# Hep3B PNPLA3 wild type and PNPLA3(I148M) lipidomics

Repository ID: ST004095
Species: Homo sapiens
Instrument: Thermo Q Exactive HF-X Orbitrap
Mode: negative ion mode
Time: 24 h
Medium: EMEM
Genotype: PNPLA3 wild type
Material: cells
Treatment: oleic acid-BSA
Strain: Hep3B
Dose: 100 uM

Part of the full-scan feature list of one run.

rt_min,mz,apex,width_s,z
8.90,311.2228,3.8e4,37,-
8.91,811.5823,2.0e5,10,-
8.91,949.5099,9.1e4,4,-
8.91,839.6189,8.3e4,11,-
8.91,210.8836,5.3e4,14,-
8.91,302.8278,5.3e4,15,-
8.91,657.4745,3.9e4,13,-
8.91,234.9293,3.9e4,16,-
8.91,483.4420,3.7e4,15,-
8.93,620.4507,2.6e5,8,1
8.93,794.5559,1.1e5,14,-
8.93,1257.7312,8.8e4,8,1
8.93,922.5602,6.9e4,11,-
8.93,430.0691,6.6e4,38,-
8.93,843.5031,6.0e4,6,-
8.93,218.8776,5.5e4,36,-
8.93,329.2335,4.4e4,20,-
8.93,212.8813,3.9e4,11,-
8.93,226.9655,3.7e4,45,-
8.94,787.5225,2.9e5,13,1
8.94,552.4633,1.2e5,6,-
8.94,829.5928,8.0e4,10,-
8.94,985.4670,5.8e4,8,-
8.94,744.5932,5.6e4,18,-
8.96,923.4965,7.9e4,13,-
8.96,849.4926,6.5e4,7,-
8.97,956.5619,1.9e5,6,1
8.97,780.4823,1.3e5,6,-
8.97,216.8792,7.7e4,100,-
8.99,401.0826,5.1e4,30,-
9.00,758.4765,5.1e4,8,-
9.02,769.5049,7.3e4,21,-
9.02,348.9540,6.3e4,26,-
9.02,834.5106,5.6e4,8,1
9.03,718.5745,1.6e5,11,-
9.03,359.0708,4.9e4,59,-
9.03,804.5766,4.4e4,7,-
9.05,747.5090,2.0e5,16,-
9.05,815.5616,6.4e4,26,-
9.05,520.9101,5.1e4,15,-
9.05,452.9225,4.3e4,9,-
9.05,904.5995,4.0e4,5,-
9.05,858.5229,3.8e4,12,-
9.06,329.0326,1.8e5,186,-
9.06,691.5555,4.5e4,17,-
9.06,227.9815,3.7e4,42,-
9.08,806.4977,2.2e5,9,1
9.08,204.9399,4.3e4,23,-
9.08,228.9938,3.8e4,13,-
9.09,869.5192,3.4e5,6,1
9.09,820.5688,6.2e4,14,1
9.11,825.5386,5.0e4,8,-
9.11,304.9140,4.5e4,19,-
9.14,1151.7055,2.8e5,5,1
9.14,795.5874,2.4e5,28,-
9.14,749.5996,1.7e5,40,1
9.14,663.4801,6.1e4,14,-
9.14,212.9645,4.9e4,21,-
9.14,890.5170,4.8e4,23,1
9.14,727.6488,3.7e4,6,-
9.15,845.5339,2.3e5,7,1
9.15,791.4884,6.8e4,10,-
9.15,1011.4827,5.4e4,15,-
9.15,1085.4857,5.2e4,15,-
9.15,302.8290,4.3e4,4,-
9.15,373.0500,3.7e4,13,-
9.17,728.6031,4.9e4,29,-
9.17,792.5406,4.0e4,10,-
9.18,662.4764,1.3e5,13,-
9.18,875.5076,8.9e4,11,1
9.18,1079.4712,4.3e4,8,-
9.18,745.1817,3.8e4,9,-
9.20,790.4854,1.3e5,13,-
9.20,796.5905,1.2e5,25,-
9.20,802.4644,8.3e4,7,-
9.20,813.4940,6.4e4,8,-
9.20,716.5317,5.2e4,10,-
9.20,530.3097,4.9e4,15,-
9.20,242.1760,4.3e4,34,-
9.20,739.6513,4.2e4,5,-
9.20,839.6188,3.8e4,5,-
9.20,796.6331,3.8e4,8,-
9.21,858.4736,6.8e4,12,-
9.21,943.4957,6.8e4,13,-
9.21,775.6180,6.0e4,18,-
9.21,745.9340,4.7e4,4,-
9.21,1446.1000,4.4e4,11,-
9.21,356.1439,4.3e4,34,-
9.21,703.5909,4.0e4,15,-
9.23,725.5071,7.0e4,14,-
9.23,685.5605,3.7e4,8,-
9.23,285.2072,3.7e4,12,-
9.24,868.5711,8.7e4,19,1
9.24,362.9413,3.6e4,13,-
9.26,657.4989,1.3e5,6,1
9.26,842.5554,5.7e4,18,-
9.27,898.5604,2.1e5,13,1
9.27,634.4456,9.3e4,9,-
9.27,242.9943,4.6e4,21,-
9.29,1054.6534,2.6e5,8,1
9.29,559.4004,6.9e4,8,-
9.30,678.4712,4.8e4,10,-
9.32,831.5034,1.2e5,15,1
9.32,810.5298,1.2e5,11,1
9.32,604.4351,5.0e4,7,-
9.33,280.9829,6.4e4,40,-
9.33,839.6193,3.6e4,5,-
9.35,269.2122,5.6e4,26,-
9.35,719.5722,4.6e4,24,-
9.35,280.0550,4.2e4,7,-
9.35,682.6187,3.8e4,6,-
9.37,1287.7424,2.5e5,5,1
9.37,1017.4986,6.8e4,19,-
9.37,917.5358,6.3e4,16,-
9.37,869.5213,3.9e4,11,-
9.38,949.5081,1.6e5,9,1
9.38,214.1346,1.4e5,110,-
9.38,984.5197,6.9e4,14,-
9.38,837.5484,6.9e4,9,-
9.38,746.5131,5.5e4,15,-
9.38,203.0596,4.4e4,11,-
9.38,383.3530,4.4e4,10,-
9.39,1086.6788,9.5e4,7,1
9.39,918.5452,9.0e4,6,-
9.39,839.5057,7.4e4,10,1
9.39,794.5627,6.4e4,7,-
9.39,1241.7349,5.2e4,7,1
9.41,810.5065,1.4e5,6,1
9.41,916.5329,1.2e5,12,-
9.41,661.4649,9.7e4,17,-
9.41,283.1916,4.5e4,17,-
9.42,797.5344,2.8e5,8,-
9.42,742.5482,1.3e5,8,-
9.42,836.5454,1.1e5,13,-
9.42,924.5761,7.1e4,13,-
9.42,878.4717,5.5e4,11,-
9.42,401.0826,4.8e4,23,-
9.42,789.5289,4.2e4,8,-
9.42,953.4799,3.9e4,7,-
9.42,215.0921,3.8e4,33,-
9.42,299.2590,3.7e4,12,-
9.44,816.5014,2.9e5,19,1
9.44,688.4923,2.3e5,17,1
9.44,771.5674,1.7e5,14,1
9.44,754.5029,8.8e4,5,-
9.44,783.5868,4.0e4,19,-
9.46,660.4612,3.1e5,15,-
9.46,630.4502,5.1e4,5,-
9.47,369.3373,5.8e4,5,-
9.47,925.5796,4.8e4,10,-
9.47,756.4826,4.5e4,5,-
9.48,866.5174,7.6e4,12,1
9.50,975.5223,2.3e5,6,1
9.50,680.4664,1.9e5,8,1
9.50,884.4885,1.0e5,14,1
9.50,1043.5086,9.8e4,6,1
9.50,608.4510,8.0e4,8,1
9.50,540.4630,4.5e4,6,-
9.50,530.3099,4.5e4,8,-
9.50,818.5086,4.3e4,8,-
9.50,265.1477,4.2e4,14,-
9.51,828.4796,2.1e5,9,-
9.51,952.4758,4.9e4,10,-
9.51,348.9540,4.0e4,8,-
9.51,239.1285,3.8e4,6,-
9.51,409.3111,3.7e4,10,-
9.53,896.4681,9.8e4,10,1
9.53,230.9859,5.3e4,12,-
9.53,890.4506,4.2e4,7,-
9.55,721.5507,2.3e5,13,1
9.55,706.4660,2.1e5,8,1
9.55,244.9852,1.2e5,156,-
9.55,874.4838,3.9e4,6,-
9.55,946.4586,3.8e4,14,-
9.56,829.4831,1.1e5,8,-
9.56,869.5197,7.1e4,6,-
9.56,666.4926,5.5e4,5,-
9.56,269.2121,4.1e4,9,-
9.56,818.5550,3.7e4,8,-
9.57,564.4034,2.3e5,8,1
9.57,694.5028,4.3e4,16,-
9.59,744.5189,9.0e4,14,-
9.59,966.5842,5.2e4,5,-
9.59,221.8785,4.4e4,9,-
9.60,212.9645,5.0e4,20,-
9.62,874.5607,3.0e5,13,1
9.62,295.2277,5.9e4,25,-
9.62,964.4532,4.3e4,9,-
9.62,243.1597,4.1e4,6,-
9.62,333.0954,3.9e4,5,-
9.64,652.4558,6.0e4,10,-
9.64,748.4737,5.2e4,4,-
9.65,990.4728,6.2e4,5,-
9.67,854.4954,2.5e5,9,1
9.67,922.4832,1.1e5,12,1
9.67,951.2349,1.0e5,6,1
9.67,304.9139,6.5e4,3,-
9.68,540.3881,9.8e4,6,-
9.68,236.9297,6.9e4,10,-
9.68,782.4967,5.1e4,6,-
9.70,714.5077,2.1e5,25,-
9.70,1038.6583,1.4e5,5,1
9.70,780.5188,9.4e4,12,-
9.70,916.4662,9.1e4,6,-
9.70,229.1441,4.6e4,5,-
9.71,993.4937,2.1e5,6,1
9.71,816.6076,1.3e5,22,-
9.71,892.5318,1.2e5,13,-
9.71,1061.4782,1.0e5,4,-
9.71,987.4756,9.7e4,5,-
9.71,829.5930,9.6e4,9,1
9.71,383.3535,7.1e4,11,-
9.71,743.6342,6.5e4,32,-
9.71,902.5096,6.4e4,8,-
9.71,239.0922,5.8e4,43,-
9.73,1339.7341,3.1e5,5,1
9.73,1225.7412,2.1e5,7,1
9.73,573.4159,1.4e5,7,-
9.73,765.5770,1.2e5,6,-
9.73,219.8781,1.1e5,17,-
9.73,843.5198,1.0e5,14,-
9.73,804.4799,8.9e4,7,-
9.74,820.5160,3.2e5,13,-
9.74,693.4712,1.6e5,7,1
9.74,812.5856,1.3e5,7,-
9.74,715.6113,7.2e4,16,-
9.74,283.1915,4.3e4,10,-
9.75,407.1686,1.1e5,69,-
9.77,842.5167,2.3e5,25,-
9.77,207.0883,7.8e4,43,-
9.79,819.5191,2.2e5,13,-
9.79,482.3353,7.6e4,8,-
9.80,743.5964,1.2e5,12,-
9.80,833.4720,9.6e4,9,-
9.80,344.9790,9.3e4,15,-
9.81,846.5292,2.8e5,14,1
9.81,701.5843,2.7e5,20,1
9.81,742.6324,2.5e5,11,1
9.81,214.4904,1.9e5,4,-
9.81,901.5048,1.4e5,16,-
9.81,1572.0833,1.4e5,11,1
9.81,681.6149,1.1e5,15,-
9.81,900.5761,1.1e5,25,-
9.81,744.5961,9.1e4,13,-
9.81,481.4622,8.2e4,9,-
9.83,891.2359,2.9e5,6,-
9.83,1790.0561,2.8e5,5,1
9.83,883.0556,2.3e5,8,-
9.83,859.5876,2.1e5,11,-
9.83,1718.0590,1.9e5,7,-
9.83,968.5065,1.7e5,6,-
9.83,892.2550,1.6e5,6,-
9.83,1081.4772,1.6e5,9,1
9.83,727.5998,1.5e5,15,1
9.83,967.4960,1.5e5,7,-
9.83,1859.0453,1.3e5,4,-
9.83,397.3684,1.3e5,34,-
9.83,302.8292,1.2e5,10,-
9.83,455.4104,1.1e5,17,-
9.83,935.5493,1.1e5,5,-
9.84,884.0237,3.1e5,4,-
9.84,875.9322,2.8e5,7,-
9.84,1613.0639,1.9e5,10,1
9.84,884.6161,1.9e5,6,-
9.84,876.9192,1.5e5,7,-
9.84,220.8832,1.5e5,8,-
9.84,411.3842,1.3e5,10,-
9.84,220.8895,1.3e5,8,-
9.84,221.1399,1.1e5,5,-
9.84,221.1345,1.0e5,6,-
9.84,885.5931,9.8e4,8,-
9.84,297.2434,9.8e4,9,-
9.84,1149.4641,6.9e4,8,-
9.86,299.9189,3.2e5,15,-
9.86,1087.4957,2.4e5,10,1
9.87,473.2824,2.0e5,12,-
9.87,860.5900,1.4e5,14,-
9.89,839.6188,1.0e5,3,-
9.89,210.8835,8.5e4,10,-
9.89,843.5202,8.0e4,15,-
9.89,829.5925,6.6e4,15,-
9.90,922.6110,1.9e5,12,1
9.90,710.4769,8.9e4,5,-
9.92,664.4773,1.0e5,9,-
9.92,804.4792,9.6e4,6,-
9.92,754.4641,5.2e4,6,-
9.93,271.0159,1.6e5,26,-
9.93,232.9863,9.0e4,14,-
9.93,977.5389,8.3e4,5,-
9.93,220.8771,7.8e4,16,-
9.93,869.5311,6.7e4,20,-
9.93,228.9054,6.6e4,25,-
9.93,732.5179,3.7e4,13,-
9.95,836.5430,3.4e5,20,1
9.95,763.5614,2.8e5,7,1
9.95,719.5356,6.0e4,5,-
9.96,329.0326,9.6e4,11,-
9.96,384.9352,9.5e4,10,-
9.96,771.5736,5.1e4,16,-
9.96,275.0763,4.3e4,10,-
9.96,356.1439,3.8e4,12,-
9.98,1297.7627,1.5e5,9,1
9.98,300.0964,1.1e5,30,-
9.98,761.5011,7.2e4,12,-
9.98,236.9297,5.6e4,21,-
9.98,688.4885,4.4e4,11,-
9.98,723.5006,4.4e4,8,-
9.99,966.4705,7.7e4,8,-
9.99,224.8798,5.1e4,15,-
9.99,229.1443,3.9e4,16,-
10.01,780.4801,8.2e4,14,-
10.02,529.3899,1.0e5,7,-
10.02,876.5009,9.8e4,7,-
10.02,927.5219,9.8e4,7,1
10.02,995.5076,5.6e4,5,-
10.02,1111.6933,4.6e4,11,-
10.02,215.0921,4.4e4,14,-
10.02,676.4915,4.1e4,8,-
10.02,288.9364,3.9e4,7,-
10.02,256.9549,3.8e4,13,-
10.04,830.4953,2.6e5,9,1
10.04,898.4828,1.3e5,9,-
10.04,868.5322,9.7e4,40,-
10.04,730.5476,6.7e4,10,1
10.04,892.4684,6.7e4,9,-
10.04,848.4676,5.5e4,7,-
10.04,581.1379,3.9e4,14,-
10.06,759.5635,2.9e5,14,1
10.06,862.5594,2.3e5,16,1
10.06,785.5348,6.3e4,7,-
10.07,769.5037,2.2e5,6,1
10.07,877.5033,4.9e4,7,-
10.07,210.9687,4.4e4,15,-
10.07,783.5864,4.1e4,10,-
10.08,796.5177,3.4e5,12,-
10.08,845.5196,8.9e4,9,-
10.08,812.5259,8.3e4,6,-
10.08,1063.6901,6.8e4,9,-
10.08,243.1600,4.1e4,10,-
10.10,1109.6949,9.6e4,8,1
10.10,1058.6396,7.8e4,11,1
10.10,954.5024,5.2e4,11,-
10.10,744.5969,4.8e4,6,-
10.10,269.2123,4.3e4,9,-
10.12,1204.6431,1.2e5,7,1
10.12,744.4974,6.7e4,7,-
10.12,749.6044,6.3e4,39,-
10.12,1085.6591,6.1e4,8,-
10.12,1848.2082,5.1e4,5,1
10.12,841.5341,4.3e4,8,-
10.12,796.6365,3.5e4,15,-
10.13,482.3357,6.8e4,18,-
10.13,1152.6264,6.1e4,4,1
10.13,1272.6271,5.8e4,5,-
10.15,721.5027,9.9e4,7,-
10.15,776.5102,8.7e4,4,-
10.16,879.5798,5.8e4,10,-
10.17,895.5340,3.0e5,5,1
10.17,788.5198,1.1e5,10,-
10.17,618.4511,5.3e4,6,-
10.17,311.2229,3.7e4,19,-
10.17,1022.4904,3.6e4,7,-
10.19,960.5197,1.3e5,12,1
10.19,310.9310,5.8e4,24,-
10.19,1028.5074,5.3e4,12,-
10.21,986.5347,1.0e5,17,1
10.21,264.9343,7.5e4,21,-
10.21,858.5271,6.8e4,12,-
10.21,878.5778,6.7e4,21,-
10.21,791.5437,6.6e4,13,-
10.21,702.5085,5.6e4,12,-
10.22,964.5367,4.9e4,5,-
10.23,804.4795,3.0e5,6,1
10.23,872.4671,8.2e4,6,-
10.25,674.4769,1.2e5,13,-
10.25,241.9959,7.8e4,38,-
10.25,1054.5230,6.2e4,7,-
10.25,314.1120,5.7e4,17,-
10.25,440.4187,5.5e4,13,-
10.25,980.5177,5.1e4,6,-
10.26,847.5491,2.8e5,8,-
10.26,850.5972,8.6e4,6,-
10.26,619.4663,7.8e4,10,-
10.26,644.4660,6.7e4,7,-
10.26,831.6459,4.4e4,16,-
10.28,295.2277,4.9e4,23,-
10.28,1568.0681,4.6e4,5,-
10.30,1527.0262,8.6e4,4,-
10.30,203.0597,8.1e4,14,-
10.30,715.6130,7.2e4,22,-
10.30,1028.4415,6.8e4,8,-
10.31,708.5187,1.3e5,20,-
10.31,803.5539,8.3e4,29,-
10.31,1034.4572,8.2e4,8,-
10.31,815.5085,7.2e4,7,-
10.31,720.4831,6.4e4,9,-
10.31,239.1286,5.8e4,7,-
10.31,215.1285,4.7e4,23,-
10.32,898.4823,2.2e5,8,1
10.32,966.4704,1.3e5,9,1
